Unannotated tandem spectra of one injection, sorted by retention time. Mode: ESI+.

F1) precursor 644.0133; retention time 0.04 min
Strong [>20%]:
644.0098
Medium [5-20%]:
101.0569, 602.0144
Weak [<5%]:
126.0519, 246.9229, 328.0007, 391.9980, 431.8063, 448.7687, 455.9855, 479.7325, 499.7593, 513.6548, 521.8178, 530.7242, 536.7918, 579.1550, 603.0308, 626.7357

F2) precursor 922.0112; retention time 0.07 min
Strong [>20%]:
922.0132
Medium [5-20%]:
315.8857, 622.0314, 759.5861, 821.1074
Weak [<5%]:
462.7392, 462.9786, 602.6777, 720.6613, 733.8813

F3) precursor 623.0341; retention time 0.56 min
Strong [>20%]:
477.9896, 540.0058, 558.0170, 623.0327
Medium [5-20%]:
289.9449, 331.9545, 351.9594, 393.9707, 413.9785, 415.9726, 455.9886, 475.9925, 541.0086
Weak [<5%]:
329.9590, 333.9509, 353.9562, 373.9628, 395.9687, 457.9840, 478.9920

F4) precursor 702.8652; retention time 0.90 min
Strong [>20%]:
226.9523
Medium [5-20%]:
158.9625, 362.9331, 430.9174, 602.0255
Weak [<5%]:
176.9835, 228.9540, 242.9279, 278.8957, 292.9148, 294.9378, 363.9238, 431.9221, 432.9420, 622.0521, 645.0150

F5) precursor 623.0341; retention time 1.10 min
Strong [>20%]:
393.9710, 455.9861, 475.9934, 477.9891, 540.0068, 558.0167, 623.0325
Medium [5-20%]:
269.9368, 289.9439, 331.9523, 351.9605, 413.9765, 415.9730, 457.9840, 541.0091
Weak [<5%]:
274.9331, 287.9474, 291.9393, 333.9509, 353.9562, 373.9652, 411.9815, 478.9893, 559.0203

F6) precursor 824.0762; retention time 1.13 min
Strong [>20%]:
203.0531, 644.0092
Medium [5-20%]:
645.0139
Weak [<5%]:
622.0427, 623.0218, 646.0188

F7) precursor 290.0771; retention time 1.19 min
Strong [>20%]:
155.0292, 158.9957, 170.0340, 170.9999, 191.0387, 200.0435
Medium [5-20%]:
97.0288, 99.0428, 113.0179, 125.0194, 127.0414, 134.0236, 137.0172, 149.0288, 152.0191, 161.0280, 164.0379, 177.0164, 179.0338, 182.0367, 189.0070, 195.0247, 201.0100, 207.0173, 209.0486, 219.0172, 237.0332, 255.0447

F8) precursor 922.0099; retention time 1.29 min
Strong [>20%]:
922.0137
Medium [5-20%]:
279.0909, 341.1444, 677.9785, 747.8436
Weak [<5%]:
420.3868, 451.0211, 481.8518, 545.9474, 561.0071, 710.9348, 717.8904, 734.6585, 737.7821, 748.7196, 751.9091, 789.9926

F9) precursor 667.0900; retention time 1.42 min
Strong [>20%]:
622.0295
Medium [5-20%]:
540.0046, 623.0377
Weak [<5%]:
331.9649, 558.0149, 624.0253

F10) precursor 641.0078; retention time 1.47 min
Strong [>20%]:
331.9578, 384.8390, 393.8969, 425.8798, 441.8647, 454.7948, 486.8334, 491.7713, 512.7214, 531.1887, 551.6113, 582.0460, 583.0121, 602.0195, 603.0333, 622.0296

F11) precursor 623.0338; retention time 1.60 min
Strong [>20%]:
393.9701, 475.9935, 477.9910, 540.0052, 558.0165, 623.0325
Medium [5-20%]:
289.9429, 290.9272, 331.9544, 351.9594, 413.9781, 415.9726, 455.9871, 457.9810, 478.9885, 541.0093
Weak [<5%]:
287.9479, 329.9602, 333.9491, 352.9451, 353.9540, 373.9636, 391.9750, 395.9682, 559.0182

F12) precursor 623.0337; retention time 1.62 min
Strong [>20%]:
393.9702, 475.9938, 477.9907, 540.0063, 558.0170, 623.0328
Medium [5-20%]:
289.9432, 290.9280, 331.9539, 351.9605, 413.9781, 415.9723, 455.9892, 457.9850, 541.0093
Weak [<5%]:
125.9922, 287.9469, 373.9656, 478.9889, 559.0184

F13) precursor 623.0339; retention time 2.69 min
Strong [>20%]:
475.9919, 477.9894, 540.0065, 558.0154, 623.0320
Medium [5-20%]:
289.9427, 290.9300, 291.9395, 331.9540, 351.9586, 393.9705, 413.9775, 415.9723, 455.9881, 457.9810, 541.0092
Weak [<5%]:
269.9359, 329.9609, 333.9480, 353.9560, 373.9648, 395.9641, 478.9903, 559.0198

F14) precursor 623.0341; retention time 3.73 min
Strong [>20%]:
393.9698, 477.9891, 540.0059, 558.0158, 623.0328
Medium [5-20%]:
289.9428, 331.9528, 351.9606, 413.9766, 415.9748, 455.9889, 457.9849, 475.9930, 541.0086
Weak [<5%]:
269.9372, 287.9471, 290.9265, 311.9458, 329.9570, 333.9524, 353.9583, 373.9644, 478.9890

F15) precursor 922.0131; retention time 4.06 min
Strong [>20%]:
922.0124
Medium [5-20%]:
170.0087, 628.7128, 644.0275, 677.9814, 692.0197, 789.9716
Weak [<5%]:
570.0427, 601.9946, 622.0341, 731.9714, 744.6466, 749.9583

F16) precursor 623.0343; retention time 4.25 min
Strong [>20%]:
393.9703, 475.9937, 477.9901, 540.0062, 558.0170, 623.0315
Medium [5-20%]:
269.9370, 289.9419, 329.9584, 331.9531, 351.9603, 353.9570, 413.9760, 415.9711, 455.9883, 457.9865, 478.9870, 541.0091
Weak [<5%]:
125.9910, 287.9489, 291.9402, 311.9470, 352.9474, 373.9669, 395.9674, 559.0225

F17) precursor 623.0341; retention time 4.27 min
Strong [>20%]:
393.9705, 455.9869, 475.9944, 477.9889, 540.0053, 558.0157, 623.0319
Medium [5-20%]:
289.9432, 331.9541, 333.9499, 351.9625, 353.9572, 413.9766, 415.9741, 457.9832, 541.0090
Weak [<5%]:
125.9929, 245.9372, 247.9294, 269.9342, 290.9278, 291.9380, 309.9539, 329.9545, 373.9641, 395.9694, 478.9846, 559.0154

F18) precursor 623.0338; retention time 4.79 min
Strong [>20%]:
393.9703, 475.9941, 477.9898, 540.0063, 558.0171, 623.0314
Medium [5-20%]:
331.9550, 351.9597, 353.9562, 413.9775, 415.9729, 455.9879, 457.9830, 478.9901, 541.0092
Weak [<5%]:
269.9363, 274.9323, 287.9457, 289.9428, 290.9271, 291.9384, 329.9579, 352.9454, 395.9658, 411.9821, 559.0215

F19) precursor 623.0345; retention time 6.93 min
Strong [>20%]:
475.9935, 477.9893, 540.0063, 558.0176, 623.0320
Medium [5-20%]:
289.9432, 331.9536, 351.9594, 393.9714, 413.9755, 415.9738, 455.9863, 457.9831, 541.0084
Weak [<5%]:
269.9370, 290.9270, 291.9402, 329.9594, 333.9478, 353.9558, 478.9906, 559.0195

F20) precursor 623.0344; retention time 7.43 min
Strong [>20%]:
393.9699, 477.9886, 540.0061, 558.0172, 623.0322
Medium [5-20%]:
269.9362, 289.9433, 331.9534, 351.9617, 353.9566, 413.9779, 415.9725, 455.9867, 457.9818, 475.9940, 541.0082
Weak [<5%]:
245.9382, 287.9470, 290.9267, 291.9397, 309.9526, 311.9499, 329.9565, 333.9506, 373.9652, 478.9859, 559.0239

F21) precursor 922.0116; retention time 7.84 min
Strong [>20%]:
922.0103
Medium [5-20%]:
288.0818, 299.9035, 433.1758, 487.1512, 508.9117, 564.8307, 577.8863, 599.3187, 602.0150, 611.0468, 622.0251, 622.0660, 637.9231, 639.8895, 644.0095, 686.8321, 770.6603, 790.0521

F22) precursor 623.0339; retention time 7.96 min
Strong [>20%]:
393.9714, 475.9943, 477.9895, 540.0053, 558.0164, 623.0324
Medium [5-20%]:
269.9356, 287.9461, 289.9435, 331.9531, 351.9623, 353.9551, 373.9662, 413.9767, 415.9737, 455.9885, 478.9876, 541.0129
Weak [<5%]:
311.9480, 329.9601, 333.9512, 352.9485, 391.9759

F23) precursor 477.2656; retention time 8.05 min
Strong [>20%]:
294.1682, 432.2050, 477.2621
Medium [5-20%]:
115.0408, 167.0676, 255.1167, 276.1543, 295.1713, 386.1989, 414.1979, 431.2443, 433.2068
Weak [<5%]:
151.1065, 155.0718, 165.0898, 181.1215, 187.0728, 189.0811, 202.1245, 204.1355, 219.1075, 237.1102, 251.0961, 277.1729, 312.1774, 357.1865, 388.2972, 434.2057

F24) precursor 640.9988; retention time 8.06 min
Strong [>20%]:
236.0602, 247.0985, 248.1129, 263.9606, 276.9437, 299.9539, 366.1425, 422.9889, 427.9273, 436.9970, 445.9735, 449.0176, 450.9382, 495.0105, 505.2805, 530.4553, 535.0317, 550.0466, 582.0159, 582.8932, 598.0724, 602.0240, 621.9651, 622.0293, 623.1501, 638.3055

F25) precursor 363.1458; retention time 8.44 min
Strong [>20%]:
167.0697
Medium [5-20%]:
123.0421, 124.0505, 136.0778, 160.9898, 164.0783, 167.1235, 167.8876, 168.0767, 174.9734, 181.0394, 195.0863, 197.0051, 207.0771, 214.9332, 237.0511, 239.0706, 241.0833, 245.0685, 268.1030, 271.0562, 272.1035, 273.1272, 285.1173, 288.0969, 290.0009, 314.1186, 320.9817

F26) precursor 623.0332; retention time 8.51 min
Strong [>20%]:
393.9706, 475.9921, 477.9906, 540.0060, 558.0159, 623.0313
Medium [5-20%]:
287.9464, 289.9430, 290.9270, 331.9547, 351.9599, 373.9628, 395.9657, 413.9760, 415.9724, 455.9868, 457.9864, 541.0082
Weak [<5%]:
269.9391, 291.9390, 309.9512, 329.9572, 333.9487, 391.9738

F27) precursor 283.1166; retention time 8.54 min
Strong [>20%]:
265.1416, 283.1147
Medium [5-20%]:
117.0677, 119.0882, 124.9198, 126.9763, 128.0707, 137.0575, 147.0831, 153.0665, 159.9812, 161.1322, 182.0582, 186.9381, 205.1171, 207.0252, 207.1040, 208.0586, 209.8715, 223.0879, 235.1965, 238.9856, 246.0771, 253.1011, 255.9131, 261.8754, 266.1470, 273.1000

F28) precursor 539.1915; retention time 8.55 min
Strong [>20%]:
175.0365, 219.1013, 283.1147, 539.1857
Medium [5-20%]:
176.0430, 181.0496, 220.1033, 267.1166, 281.1338, 283.1541, 297.1108, 297.1682, 323.1475, 537.2637
Weak [<5%]:
107.0820, 109.0282, 133.0640, 152.0453, 192.1210, 211.9303, 249.1121, 268.1051, 280.1063, 285.1164, 295.1523, 375.1299, 475.1715, 491.1746

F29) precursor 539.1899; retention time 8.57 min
Strong [>20%]:
175.0352, 219.0984, 539.1882
Medium [5-20%]:
267.1568, 281.1360, 283.1131, 283.1434
Weak [<5%]:
127.0763, 138.0606, 151.0369, 176.0381, 189.0929, 191.0721, 194.1149, 221.0767, 247.1346, 263.1031, 269.1712, 277.1274, 284.1225, 291.0840, 293.0657, 294.0792, 325.1555, 337.1634, 414.9186, 491.1606, 492.1647

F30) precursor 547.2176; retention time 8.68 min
Strong [>20%]:
547.2128
Medium [5-20%]:
181.0467
Weak [<5%]:
137.0600, 157.0355, 172.1375, 221.1562, 225.0873, 255.1204, 265.0171, 278.0741, 279.0374, 295.1508, 296.1561, 297.1630, 306.1496, 307.1108, 309.1224, 327.1554, 334.1086, 340.0025, 345.1379, 402.1120, 410.1297, 418.1042, 520.6816, 531.2221, 532.1818, 545.2036

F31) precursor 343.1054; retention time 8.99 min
Strong [>20%]:
181.0474, 341.1571
Medium [5-20%]:
109.0987, 112.0488, 137.0555, 141.0975, 149.1048, 153.0860, 154.9601, 155.9870, 158.1482, 159.0782, 167.1425, 168.0574, 177.1272, 180.1716, 209.0574, 213.1223, 223.1351, 235.0918, 248.9926, 257.0820, 260.0754, 267.1574, 267.9400, 269.1634, 292.0464, 323.9387

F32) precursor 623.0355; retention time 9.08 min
Strong [>20%]:
393.9711, 475.9932, 477.9887, 540.0060, 558.0175, 623.0315
Medium [5-20%]:
287.9475, 289.9433, 331.9531, 351.9600, 413.9772, 415.9715, 455.9880, 457.9837, 541.0099
Weak [<5%]:
125.9917, 269.9367, 290.9254, 329.9575, 333.9475, 349.9670, 353.9566, 373.9633, 395.9651, 478.9849

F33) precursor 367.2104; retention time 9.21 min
Strong [>20%]:
251.1246, 365.1933, 367.2079
Medium [5-20%]:
158.9970, 252.1332, 276.1972, 293.1409, 349.1982, 350.2055
Weak [<5%]:
107.0141, 107.0832, 120.0862, 121.0783, 163.0703, 174.0914, 175.1190, 179.1101, 180.0657, 187.0740, 200.9854, 217.0983, 229.1184, 234.1083, 273.1517, 277.1929, 308.1609, 309.1649, 365.1332

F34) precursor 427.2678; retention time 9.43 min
Strong [>20%]:
427.2669
Medium [5-20%]:
425.2459
Weak [<5%]:
119.0842, 123.0470, 125.0556, 132.0508, 133.1026, 139.0752, 145.1025, 149.0952, 151.0752, 191.1356, 197.0764, 207.0750, 207.1024, 211.0944, 219.1373, 225.1402, 233.0855, 235.1374, 253.0961, 258.0232, 267.1177, 291.1559, 298.1629, 320.1869, 391.2087, 425.2154

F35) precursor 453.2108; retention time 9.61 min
Strong [>20%]:
209.0785, 451.2672, 453.2093
Medium [5-20%]:
210.0830, 265.1055
Weak [<5%]:
95.0495, 107.0873, 111.0466, 125.0937, 151.0763, 155.1064, 171.1040, 201.1062, 207.1403, 225.1084, 241.1038, 245.1340, 246.1430, 250.1514, 285.1305, 311.1453, 335.1815, 349.1682, 353.2269, 393.2218, 435.2292, 438.2795, 450.3565

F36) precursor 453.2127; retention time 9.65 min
Strong [>20%]:
453.2081
Medium [5-20%]:
209.0768, 451.2664
Weak [<5%]:
112.0748, 119.0845, 139.0365, 154.1219, 175.1156, 181.0447, 191.1045, 208.1714, 210.0935, 218.0565, 219.1036, 221.1158, 228.2414, 246.1466, 265.0919, 267.1215, 269.1349, 282.2573, 335.2006, 336.1839, 338.1263, 340.1898, 375.2076, 434.3484, 450.2513

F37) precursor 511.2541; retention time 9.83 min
Strong [>20%]:
511.2504
Medium [5-20%]:
184.0722, 267.1192, 323.1438, 477.2013, 509.2419, 509.2733, 509.3032
Weak [<5%]:
102.0709, 111.0767, 135.0782, 166.0875, 185.0988, 189.1207, 207.0467, 228.1366, 228.2420, 233.0912, 245.1465, 285.1410, 303.1527, 307.1135, 346.2558, 359.2088, 393.2260, 400.2559, 436.2716, 508.2932

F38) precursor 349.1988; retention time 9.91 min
Strong [>20%]:
349.1985
Medium [5-20%]:
107.0840, 109.1002, 121.1014, 135.1228, 161.0963, 193.1162, 195.1395, 209.1174, 223.1130, 227.1260, 260.1082, 277.2213, 347.1806
Weak [<5%]:
98.0682, 108.0904, 119.0541, 130.0679, 139.1160, 147.1180, 155.1054, 157.0735, 175.0722, 186.8668, 201.0483, 260.1729, 275.1546, 333.2006

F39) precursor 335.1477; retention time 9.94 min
Strong [>20%]:
335.1468
Medium [5-20%]:
105.0331, 111.0492, 122.0331, 151.1485, 163.0774, 165.0933, 184.0896, 189.1190, 195.1153, 202.1489, 206.1299, 271.1149, 290.1466, 296.3274, 333.1691, 333.2052
Weak [<5%]:
150.0957, 156.9524, 171.1169, 192.9807, 205.0505, 208.1245, 225.0540, 231.1760, 236.0443, 263.2427, 302.1153

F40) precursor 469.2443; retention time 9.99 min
Strong [>20%]:
469.2394
Medium [5-20%]:
121.0908, 261.1078, 466.2466, 467.2564
Weak [<5%]:
97.1025, 115.0818, 133.0979, 136.0729, 167.1013, 168.9275, 172.1032, 184.1032, 195.1339, 197.1525, 208.1193, 215.1420, 215.9376, 229.1112, 265.1133, 265.2050, 277.1966, 287.9530, 335.1629, 355.0291, 402.7467, 408.2511, 467.2206

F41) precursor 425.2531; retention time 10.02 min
Strong [>20%]:
425.2494
Medium [5-20%]:
107.0855, 127.0762, 159.1198, 179.1026, 209.1162, 211.1042, 212.1128, 237.1133, 373.1943, 392.3276, 423.2329
Weak [<5%]:
101.0237, 109.1033, 123.0423, 125.0970, 126.0296, 137.1064, 139.0783, 151.1104, 205.1169, 221.0782, 235.1319, 306.1519, 363.2149, 367.2210, 393.3209, 423.1290

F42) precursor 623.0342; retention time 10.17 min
Strong [>20%]:
393.9735, 475.9927, 477.9886, 540.0063, 558.0145, 623.0314
Medium [5-20%]:
289.9415, 331.9539, 349.9648, 351.9594, 373.9636, 391.9724, 413.9760, 415.9731, 455.9894, 457.9846, 541.0053
Weak [<5%]:
269.9347, 311.9453, 352.9383, 353.9533, 411.9878, 494.0135, 559.0188

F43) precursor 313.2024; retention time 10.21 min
Strong [>20%]:
97.1048, 105.0322, 107.0871, 111.0742, 112.0826, 117.0688, 125.0581, 125.1005, 125.1460, 131.0931, 140.1133, 141.0921, 155.0735, 161.1354, 164.0810, 171.1139, 180.1101, 188.1017, 189.1666, 192.1476, 201.0938, 209.1455, 211.1026, 231.1798, 261.1830, 271.0817, 279.2309, 293.2076

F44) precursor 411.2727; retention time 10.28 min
Strong [>20%]:
411.2725
Medium [5-20%]:
124.0793, 159.1171, 176.9840, 193.0886, 195.0934, 209.1138, 409.2616
Weak [<5%]:
119.0862, 123.0818, 149.1006, 150.1339, 158.1535, 163.1139, 169.0512, 169.0838, 175.1477, 185.0958, 195.0124, 197.0690, 197.1126, 205.1736, 207.1028, 207.1344, 240.0898, 249.1916, 251.1237, 303.1563

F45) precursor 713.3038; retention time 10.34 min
Strong [>20%]:
177.0539, 211.1480, 593.2618, 653.2745, 713.2964
Medium [5-20%]:
145.0291, 212.1515, 271.1680, 272.1728, 413.1915, 473.2162, 533.2351, 594.2590, 654.2900
Weak [<5%]:
117.0713, 137.0562, 155.0838, 157.1020, 169.1005, 178.0595, 189.0886, 295.1301, 353.1651, 379.2061, 534.2321, 655.2861, 711.2859, 711.3842

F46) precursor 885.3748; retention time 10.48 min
Strong [>20%]:
825.3475, 885.3723
Medium [5-20%]:
263.1799, 383.2199, 765.3374, 826.3594
Weak [<5%]:
193.1016, 235.1440, 277.1604, 323.1991, 324.2089, 361.2100, 384.2240, 409.2385, 411.2421, 443.2500, 444.2431, 501.1777, 585.2678, 645.2886, 646.2977, 705.3188, 706.3228, 766.3375, 766.4006, 827.3779, 883.3842, 883.5034

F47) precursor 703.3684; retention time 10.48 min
Strong [>20%]:
266.1900, 326.2118
Medium [5-20%]:
117.0709, 143.0863, 183.1178, 267.1953, 284.1981, 327.2184, 335.2174, 701.4380
Weak [<5%]:
129.0688, 144.0903, 169.1087, 181.0966, 184.0721, 184.1214, 196.1081, 197.1440, 238.1530, 249.1679, 268.1953, 295.1204, 349.2035, 386.2383, 392.2063, 397.2090, 648.2815, 701.4001

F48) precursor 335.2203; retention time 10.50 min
Strong [>20%]:
335.2182
Medium [5-20%]:
117.0388, 119.0469, 125.0964, 135.0775, 137.0623, 151.1149, 191.1522, 195.0843, 222.1427, 222.1937, 227.0347, 227.1438, 301.0559, 317.2139, 333.2070
Weak [<5%]:
133.0668, 147.0837, 154.1284, 191.1088, 200.1521, 203.0703, 204.0979, 216.1380, 225.0673, 247.0257, 259.0846, 281.2457

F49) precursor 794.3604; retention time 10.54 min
Strong [>20%]:
292.2060, 437.1921, 734.3342, 794.3572
Medium [5-20%]:
209.1326, 293.2114, 352.2264, 438.1971, 674.3120, 735.3374, 736.3374
Weak [<5%]:
119.0826, 135.0766, 162.1283, 169.1042, 210.1445, 229.1345, 353.2336, 377.2264, 379.2480, 415.2122, 494.2506, 554.2733, 555.2683, 614.2975, 615.2953, 675.3230, 791.4458

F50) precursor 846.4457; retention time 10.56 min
Strong [>20%]:
119.0849, 135.0799, 281.1366, 415.2143, 416.2123, 437.1931, 438.2021
Medium [5-20%]:
97.0681, 120.0923, 223.1382, 225.1130, 293.2017, 331.1848, 349.1997, 417.2193, 432.1647, 432.2285, 433.2590, 441.2233, 461.2657, 517.3050, 520.3021, 521.1635, 533.3749, 576.2531, 842.4480, 843.4271, 843.4905

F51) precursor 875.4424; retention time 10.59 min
Strong [>20%]:
318.2209, 319.2217, 378.2397, 379.2467, 438.2652, 498.2901
Medium [5-20%]:
131.0867, 155.0853, 157.0984, 162.1326, 169.0970, 182.1025, 195.1124, 233.1315, 235.1457, 238.1546, 240.1776, 276.1798, 290.1909, 336.2300, 347.1637, 397.2259, 439.2687, 499.2884, 640.3138, 798.3926, 820.3741, 872.5015

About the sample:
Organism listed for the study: Colostethus panamansis
MS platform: maXis
Medium: R2A broth
Extract: ethyl acetate
Setting: dorsal skin
Study: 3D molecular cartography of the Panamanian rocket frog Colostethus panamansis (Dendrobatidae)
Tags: Colostethus panamansis, 3D molecular cartography, skin-associated bacteria
